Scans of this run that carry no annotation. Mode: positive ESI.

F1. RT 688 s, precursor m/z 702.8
91.0   9
126.5   9
132.0   8
159.0   43
226.9   73
235.1   8
260.1   8
289.1   8
294.9   20
299.0   8
331.2   8
336.9   14
361.2   9
362.9   28
366.9   9
430.9   100
431.9   12
498.9   32
500.9   11
523.6   9
566.9   22
604.6   10
669.5   8
670.0   15
699.0   48
699.0   8
699.5   48
700.0   15

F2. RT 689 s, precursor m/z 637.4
159.0   6
217.1   1
226.8   1
227.0   13
228.0   1
294.9   2
335.4   1
336.9   1
362.9   15
363.9   1
421.3   1
430.9   15
431.9   2
481.4   2
482.4   2
498.9   1
541.3   1
551.2   1
558.1   1
558.5   1
566.9   1
595.5   1
601.6   1
634.4   1
634.7   1
635.2   1
635.7   1
637.5   100

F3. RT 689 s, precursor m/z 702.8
83.1   11
138.7   8
159.0   38
160.0   9
227.0   100
228.0   10
362.9   48
369.2   10
422.4   9
430.9   91
431.9   16
440.2   9
494.6   15
498.9   23
499.9   9
563.5   10
566.9   14
622.4   9
630.9   8
637.5   12
680.9   8
698.5   19
699.0   15
699.5   43
699.6   12
700.0   14
700.5   18
702.9   8

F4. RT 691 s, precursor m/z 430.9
45.0   6
46.7   5
71.0   7
158.6   5
159.0   25
160.0   6
186.4   6
210.2   5
227.0   100
228.0   6
229.0   6
294.9   5
311.3   4
332.9   7
335.2   6
362.9   9
374.3   5
391.4   4
428.2   10
428.3   5
429.3   4
431.2   5

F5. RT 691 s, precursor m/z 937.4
227.0   46
362.9   12
476.3   9
480.3   7
498.9   9
503.2   100
504.2   35
505.3   10
520.2   7
523.6   6
538.3   8
579.3   8
605.3   16
606.3   15
607.3   17
608.3   7
609.3   7
649.3   8
659.3   7
660.3   6
693.3   57
694.3   23
695.3   6
902.6   6
933.6   37
934.6   22
935.6   100
937.6   22

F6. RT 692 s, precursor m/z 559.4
91.0   2
151.1   2
216.9   2
227.0   2
242.9   2
292.8   1
293.2   7
294.2   2
294.9   2
301.2   2
309.1   2
352.9   2
362.9   2
371.6   2
398.4   2
400.6   2
405.3   2
423.6   2
493.5   2
522.6   2
551.4   2
555.5   2
557.4   2
559.3   2
559.4   100
559.5   3
559.6   4
559.6   2

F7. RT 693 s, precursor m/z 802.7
149.0   6
159.0   13
196.6   10
216.9   6
221.1   7
225.3   6
226.9   100
229.0   7
244.9   7
263.1   8
294.9   11
353.1   6
362.9   19
363.9   7
414.9   6
420.9   6
430.4   10
430.8   6
430.9   39
498.9   13
523.6   10
566.9   10
591.0   8
600.9   9
634.9   23
692.7   6
702.9   9
783.7   6

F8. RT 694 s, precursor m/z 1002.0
60.9   9
68.4   8
99.8   8
159.0   19
227.0   24
252.9   10
294.9   14
301.2   15
320.8   9
320.9   10
362.9   15
429.8   8
430.9   11
494.6   22
495.6   24
522.6   100
523.6   49
524.6   13
566.9   10
569.2   8
666.8   9
702.9   14
953.8   9
965.8   9
981.3   9
999.7   17
999.7   8
1001.6   9

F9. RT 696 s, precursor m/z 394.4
95.1   7
130.2   7
156.1   6
157.4   6
159.0   8
170.2   7
189.0   7
212.2   6
227.0   11
227.0   15
270.6   10
325.0   6
326.9   7
329.2   8
329.2   9
394.2   6
394.2   16
394.3   7
394.4   100

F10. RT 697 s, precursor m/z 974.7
159.0   9
174.9   4
177.0   4
185.6   4
227.0   47
294.9   12
295.9   4
298.9   4
362.9   12
409.5   4
430.9   8
434.4   4
494.6   100
495.6   30
496.6   7
498.9   5
532.2   4
566.9   10
589.1   4
606.2   4
634.9   9
702.9   9
770.8   6
816.8   5
838.8   10
839.9   5
872.8   5
971.6   4

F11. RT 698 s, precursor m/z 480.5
157.1   1
158.1   1
185.3   1
209.4   1
210.2   1
228.2   4
243.9   1
256.3   7
257.3   3
270.3   1
280.9   1
284.3   3
298.3   2
312.3   1
345.1   1
352.7   1
405.3   1
410.9   1
440.6   1
449.8   1
477.4   1
478.0   1
478.5   3
478.7   1
480.1   1
480.4   1
480.5   100
480.8   1

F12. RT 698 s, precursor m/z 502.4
132.4   2
159.0   2
215.1   2
226.9   14
228.0   2
229.0   4
252.9   3
266.0   3
300.0   3
320.9   3
322.7   2
338.9   3
351.9   2
362.9   3
363.9   2
404.4   2
405.2   3
430.4   3
463.2   3
477.3   3
499.4   5
499.5   3
500.4   3
500.5   3
500.5   10
500.6   3
502.3   5
502.5   100

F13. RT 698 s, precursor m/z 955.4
227.0   15
430.9   9
480.5   27
481.5   10
503.2   8
504.2   6
522.2   6
563.3   7
571.2   8
572.2   7
577.2   7
590.3   6
627.3   7
645.3   6
657.3   7
713.3   100
714.3   40
715.3   15
719.9   7
755.3   7
770.8   7
924.5   9
925.5   12
937.5   11
938.6   8
939.6   7
953.5   9
955.6   73

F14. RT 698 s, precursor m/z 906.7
118.1   5
146.1   5
159.0   8
227.0   100
227.1   5
294.0   6
294.9   7
362.9   22
371.2   4
388.9   5
430.9   19
435.9   4
449.3   5
488.8   5
566.9   8
572.8   4
634.9   24
655.4   6
702.9   32
770.9   15
771.9   5
837.6   6
838.8   5
872.8   5
903.6   10
904.5   5
906.6   6
906.7   4

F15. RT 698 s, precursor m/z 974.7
52.2   5
120.1   6
159.0   8
227.0   30
227.6   4
266.9   4
336.9   4
362.9   33
363.9   4
378.9   4
430.9   41
455.3   5
494.6   100
494.7   5
495.6   60
496.6   14
498.9   7
566.9   9
605.1   4
702.9   21
763.9   4
770.9   4
838.8   18
839.8   5
872.8   4
906.8   7
972.5   5
974.8   11

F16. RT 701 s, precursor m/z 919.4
226.8   55
362.7   13
430.7   26
438.2   20
491.9   14
498.6   12
502.9   30
503.9   17
522.3   13
523.3   15
564.9   18
566.6   16
591.9   12
634.5   14
651.5   14
770.4   12
815.1   16
825.0   26
832.1   36
833.1   31
841.0   12
885.0   18
886.0   29
887.0   20
901.0   30
902.0   18
903.0   26
917.0   100

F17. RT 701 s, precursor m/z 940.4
158.9   19
226.8   50
357.9   9
362.7   21
421.0   10
450.9   9
502.9   38
503.9   67
504.9   29
506.0   9
536.9   11
541.9   9
544.9   9
606.9   22
607.9   23
634.5   11
676.9   9
692.9   29
693.9   40
694.9   14
695.9   10
702.4   14
883.0   10
908.0   13
935.0   27
936.0   100
937.0   39
938.0   21

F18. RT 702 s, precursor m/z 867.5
53.3   8
111.9   8
131.4   8
141.0   8
158.9   19
226.8   100
281.7   8
294.8   22
299.0   13
300.0   9
336.7   9
343.0   14
343.0   8
362.7   8
385.0   11
430.7   27
494.3   8
498.6   21
514.9   10
523.3   8
566.6   47
660.4   13
702.4   9
731.4   8
769.1   8
864.1   8
865.0   8
865.1   13

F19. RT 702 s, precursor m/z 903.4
61.7   12
103.1   10
127.9   10
158.9   9
226.8   100
227.8   13
252.7   8
268.8   8
352.7   9
362.7   39
396.7   8
430.7   24
495.3   9
498.6   11
530.5   11
530.9   8
566.6   19
634.5   33
673.1   11
702.4   8
770.4   14
824.1   9
884.0   13
885.0   10
885.1   14
886.0   12
901.0   16
901.1   9

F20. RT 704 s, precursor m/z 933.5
158.9   10
226.8   20
362.7   9
430.7   15
452.3   14
502.9   100
503.9   37
544.9   43
545.9   14
550.9   10
578.9   12
604.9   69
605.9   31
606.9   21
607.9   17
634.5   9
658.9   22
659.9   16
690.9   20
691.9   11
692.9   43
693.9   12
702.4   17
857.0   14
874.0   9
901.0   18
902.0   10
931.0   67

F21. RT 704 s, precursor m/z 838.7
68.6   7
135.1   5
158.9   17
226.8   100
227.8   11
232.8   5
285.1   5
291.7   5
294.8   5
294.8   5
311.8   5
321.7   5
362.7   13
363.7   5
430.7   15
498.6   11
499.6   5
503.0   5
566.6   28
576.5   5
599.2   5
634.5   15
702.4   10
703.4   9
770.4   7
836.4   5
837.1   10
837.1   8

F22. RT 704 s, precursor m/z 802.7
158.9   43
218.8   12
226.8   100
227.8   9
242.8   9
320.0   8
324.8   9
343.7   11
362.7   42
364.7   9
375.0   10
430.7   32
431.7   9
442.8   10
469.7   9
498.6   25
499.6   12
522.3   15
523.3   16
566.6   9
634.5   13
650.5   8
666.8   8
732.2   8
733.1   10
796.3   10
801.1   9
802.5   8

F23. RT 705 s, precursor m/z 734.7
130.1   7
158.9   20
160.9   7
180.5   7
226.8   100
227.8   9
289.8   9
294.8   15
319.7   9
329.0   9
362.7   16
430.7   31
480.2   7
494.3   11
496.3   7
506.0   7
523.3   7
566.6   10
635.5   7
656.6   7
663.1   7
730.2   10
731.1   9
732.1   9
733.1   15
734.4   7
735.0   17
735.1   9

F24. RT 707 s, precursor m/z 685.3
115.0   2
158.9   4
178.0   2
226.8   6
228.8   2
236.0   2
262.5   2
362.7   3
379.7   2
401.1   3
413.1   2
430.7   3
431.7   2
500.5   2
522.3   2
551.6   2
566.5   3
592.5   2
619.1   2
634.5   2
655.0   2
681.1   2
683.0   3
683.2   4
685.0   100
685.2   5
685.4   2
685.7   3

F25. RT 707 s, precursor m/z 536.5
49.4   8
106.2   7
195.8   8
200.8   8
226.8   11
228.9   8
256.1   8
256.1   8
270.2   10
282.1   9
282.2   9
284.1   7
284.2   9
318.6   7
325.6   7
328.0   9
453.5   7
480.2   8
482.0   8
482.2   8
533.0   9
533.1   7
533.5   8
534.2   15
534.3   8
536.2   7
536.3   100
536.4   7

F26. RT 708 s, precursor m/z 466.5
158.9   5
158.9   4
226.8   7
242.1   4
264.8   5
285.5   4
326.8   3
354.6   4
362.7   5
397.3   4
430.7   4
436.4   5
448.8   5
463.0   6
463.5   4
466.3   100
466.5   16

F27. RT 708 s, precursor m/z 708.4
112.9   10
226.8   22
250.9   8
259.5   8
314.7   7
325.9   8
370.9   9
423.0   7
438.9   28
439.9   12
472.5   8
482.8   8
495.0   100
496.0   18
541.9   8
551.0   39
551.1   8
552.0   9
587.0   8
607.0   29
608.0   11
653.5   8
663.1   48
664.1   38
665.1   9
705.0   8
706.7   8
708.1   67

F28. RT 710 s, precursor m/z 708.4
174.9   4
216.9   4
226.9   5
327.0   3
371.0   3
383.0   9
384.0   4
405.8   3
438.8   3
439.1   17
440.1   7
495.1   100
496.1   45
497.1   9
551.2   45
552.2   21
553.2   4
607.2   14
608.2   8
609.2   3
660.1   3
663.3   60
664.3   41
665.3   12
672.2   3
704.3   3
705.3   4
708.3   62

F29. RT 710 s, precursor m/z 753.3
94.0   6
158.9   4
162.7   4
226.9   7
242.8   5
263.0   5
272.2   4
308.8   4
362.8   8
384.1   6
440.1   5
447.8   5
546.9   4
637.0   4
669.3   5
685.2   100
686.2   48
687.2   7
703.2   6
704.3   5
709.2   26
710.2   16
711.2   19
712.2   14
713.2   8
749.3   8
750.3   6
753.2   11

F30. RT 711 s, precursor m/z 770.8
92.0   8
107.9   8
108.0   10
108.0   32
109.1   10
113.0   7
158.9   43
209.9   8
226.9   100
235.6   8
294.8   7
362.8   16
420.8   9
430.8   31
431.8   11
472.9   7
473.9   7
498.8   60
563.2   7
566.7   19
606.0   8
634.7   21
701.2   15
714.0   7
736.3   7
767.2   7
767.3   11
769.2   9

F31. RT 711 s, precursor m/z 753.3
178.2   5
216.8   4
226.9   5
268.9   4
270.0   4
277.1   4
294.8   4
324.0   4
362.8   4
425.1   4
430.8   5
447.8   7
449.8   5
591.3   4
615.7   4
684.6   4
685.2   100
686.2   34
686.3   5
687.2   13
708.5   4
709.2   18
710.2   16
711.2   12
712.2   16
713.2   4
749.3   4
753.2   11

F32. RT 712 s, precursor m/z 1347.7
159.2   3
219.7   4
226.9   4
227.9   3
268.6   4
329.4   3
362.8   5
404.8   3
430.8   5
516.0   3
566.7   5
567.7   4
634.7   5
685.2   100
686.2   46
686.8   3
687.2   7
688.2   4
702.7   6
704.2   4
928.6   3
1012.0   4
1059.5   4
1231.9   3
1325.4   3
1344.5   3
1347.5   19
1347.6   4

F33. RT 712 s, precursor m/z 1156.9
158.9   5
226.9   29
294.8   5
362.8   13
401.8   4
430.8   11
447.8   4
450.8   5
466.1   5
474.8   5
492.9   5
493.6   6
493.9   7
494.4   100
495.4   51
496.4   15
498.3   5
498.8   13
591.3   4
685.2   7
686.2   9
686.3   8
688.3   5
917.4   5
1034.0   5
1038.5   5
1129.9   5
1156.7   6

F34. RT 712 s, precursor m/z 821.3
47.3   9
56.1   6
146.1   7
156.1   7
157.1   7
158.9   8
161.1   10
161.1   9
226.9   24
277.1   6
300.0   6
372.7   7
417.2   7
430.8   14
488.2   6
524.7   7
553.7   7
655.8   7
685.2   100
685.4   7
686.2   29
687.2   18
688.2   7
691.3   7
692.6   7
817.3   7
819.4   7
821.3   9

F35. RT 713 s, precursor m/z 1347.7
70.0   5
116.9   4
158.9   5
226.9   13
362.8   6
444.5   5
556.6   4
566.7   8
586.9   4
664.3   4
685.2   100
685.3   4
686.2   4
686.2   48
687.2   19
687.3   4
689.2   4
689.9   4
726.3   6
736.6   4
855.6   4
906.6   4
939.6   4
1014.9   4
1022.0   5
1178.4   4
1228.3   4
1347.5   16

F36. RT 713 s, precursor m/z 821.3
55.3   7
124.0   8
129.4   7
137.1   10
156.1   7
157.1   7
158.1   7
158.9   12
160.1   8
161.1   20
162.1   8
163.0   7
163.1   8
226.9   36
277.1   9
420.8   8
430.8   18
447.8   8
488.2   14
566.7   13
668.6   9
684.1   7
685.2   100
686.2   44
687.2   16
751.8   7
817.4   8
821.3   9

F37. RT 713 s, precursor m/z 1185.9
158.9   11
197.9   4
207.0   4
226.9   16
369.8   4
371.0   4
373.9   4
404.8   4
411.4   4
432.8   4
435.1   4
436.8   4
507.0   4
520.4   5
522.3   4
522.4   100
523.2   4
523.3   5
523.4   35
524.2   4
524.4   8
525.4   4
574.9   4
641.8   4
685.2   7
820.6   4
1142.6   5
1185.7   13

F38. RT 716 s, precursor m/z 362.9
60.2   8
117.3   10
119.4   8
159.0   69
160.0   9
195.1   8
227.0   100
228.0   14
263.3   13
279.2   8
290.2   8
305.3   7
306.1   7
360.2   7
361.1   8
361.2   5
362.7   7
363.2   11
363.2   7
363.2   15

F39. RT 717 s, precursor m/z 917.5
227.0   33
257.1   10
257.1   12
294.9   15
301.7   11
322.1   9
362.9   11
363.1   10
375.2   10
446.9   9
486.2   10
503.2   17
504.3   10
522.6   12
566.9   13
591.3   13
770.4   10
825.5   18
826.5   11
841.5   10
854.5   13
857.6   14
885.5   29
886.6   26
887.5   12
903.5   10
913.7   10
917.6   100

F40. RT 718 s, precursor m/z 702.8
159.0   31
159.0   5
226.9   86
228.0   8
294.9   5
359.0   5
362.9   38
364.9   6
413.3   5
429.0   5
430.9   100
431.9   11
432.9   9
461.2   5
498.9   28
566.9   24
567.9   6
634.9   8
647.8   5
663.5   10
699.0   9
699.5   16
700.1   5
700.5   6
702.4   12
702.6   6
702.9   6
703.0   5

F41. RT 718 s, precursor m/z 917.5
198.0   8
227.0   36
258.1   8
302.1   8
362.9   11
430.9   10
456.8   7
492.3   7
495.5   7
503.2   9
504.2   7
508.1   7
514.2   8
529.2   7
531.2   10
591.3   20
608.3   7
660.3   8
677.3   9
825.5   11
826.5   13
832.6   11
853.5   7
868.5   10
885.5   49
886.6   15
887.6   15
917.6   100

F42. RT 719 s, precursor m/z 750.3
90.1   13
159.0   9
227.0   38
230.9   10
242.9   11
264.9   14
309.3   11
390.3   10
447.9   14
456.9   11
466.2   10
479.4   10
505.3   14
566.9   10
584.6   10
610.9   11
685.4   21
686.4   21
695.3   13
702.3   11
709.4   100
710.4   33
711.4   61
712.4   31
713.4   13
746.8   19
747.9   29
750.6   11

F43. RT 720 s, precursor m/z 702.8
50.3   7
101.6   8
159.0   34
160.1   9
161.1   6
200.4   7
225.0   6
226.7   6
227.0   100
228.0   6
289.1   13
294.9   19
319.7   6
362.9   28
363.9   6
430.9   84
431.9   11
432.9   10
477.3   6
498.9   25
566.9   24
571.5   6
634.9   8
665.4   6
699.0   7
699.5   10
699.6   7
700.0   8

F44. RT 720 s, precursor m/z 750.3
63.5   9
149.1   9
227.0   33
237.7   9
266.0   9
271.0   9
326.9   9
327.2   9
343.1   12
362.9   16
430.9   17
464.5   9
495.2   9
509.6   9
521.3   9
539.6   10
592.5   9
673.6   9
685.4   43
709.4   100
710.4   43
711.4   36
712.4   32
736.6   9
746.8   22
747.6   9
747.8   18
750.5   17

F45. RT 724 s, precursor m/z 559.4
121.1   7
135.0   9
159.0   20
162.9   8
175.1   8
191.0   8
218.9   8
226.9   13
244.9   9
258.9   9
294.3   8
332.5   8
352.9   8
358.1   10
397.2   7
422.8   7
425.1   16
516.5   14
517.5   13
519.3   7
526.8   6
540.6   7
555.8   7
556.5   8
557.6   11
559.2   8
559.4   37
559.5   100

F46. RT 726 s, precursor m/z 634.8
58.5   4
87.7   4
91.0   6
138.1   4
159.0   30
186.2   4
214.2   4
227.0   100
228.0   6
229.0   5
294.9   12
362.9   87
366.4   4
430.9   72
432.9   6
433.9   5
484.5   5
498.2   4
498.9   28
536.6   6
566.9   9
591.3   4
595.5   4
631.4   9
632.4   6
632.6   5
634.4   4
635.1   4

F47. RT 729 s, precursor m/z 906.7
72.5   9
131.2   8
159.0   19
189.0   7
217.8   8
227.0   100
227.9   8
252.1   7
252.9   9
294.9   17
362.9   35
371.2   7
424.1   7
430.9   26
498.9   12
499.9   7
536.3   7
539.7   7
566.9   18
591.2   12
634.9   26
669.2   8
702.9   18
770.8   31
838.8   9
903.6   10
903.7   9
904.6   10

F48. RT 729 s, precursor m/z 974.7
104.2   9
112.0   8
157.0   9
159.0   11
189.1   8
227.0   100
294.9   10
313.2   11
353.4   10
362.9   31
363.9   11
430.9   37
466.5   12
486.8   8
494.6   11
495.6   11
566.9   10
567.3   16
578.2   11
669.3   9
702.9   24
770.8   10
838.8   11
839.9   13
847.1   8
855.5   10
971.6   9
972.6   9

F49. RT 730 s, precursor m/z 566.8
60.3   4
159.0   41
200.9   4
213.1   4
216.9   5
227.0   88
228.0   10
254.3   4
270.3   7
293.6   5
294.9   22
298.9   4
362.9   82
418.5   5
420.9   5
430.9   100
431.9   20
432.9   5
495.5   5
498.9   12
520.6   5
562.9   5
563.6   4
564.6   12
566.4   4
566.6   12
566.8   5
566.9   4

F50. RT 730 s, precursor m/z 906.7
80.2   7
91.0   7
117.5   6
159.0   13
162.1   5
227.0   100
228.0   10
228.9   5
294.9   12
299.2   6
337.2   6
344.9   6
362.9   22
430.9   18
457.2   5
498.9   7
528.9   8
566.9   22
585.4   5
609.7   5
625.5   7
634.9   10
702.9   13
707.4   5
770.9   15
838.8   6
906.6   9
906.8   6

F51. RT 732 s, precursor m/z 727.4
119.9   2
227.0   7
388.9   2
544.3   2
587.4   2
591.5   3
664.4   2
685.4   100
685.5   2
686.4   42
687.2   2
687.4   11
688.5   5
690.2   2
703.5   2
727.5   8
727.6   3
727.7   3

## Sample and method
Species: Cyanobacteria
Mass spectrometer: maXis
Preparation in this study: Cyanobacterial extracts fractionated in 96-well plates, analyzed by LC-ESI-qToF MS/MS on a maXis instrument.
Method: LC-ESI-qToF MS/MS, maXis
Title: Cyanobacteria
Accession: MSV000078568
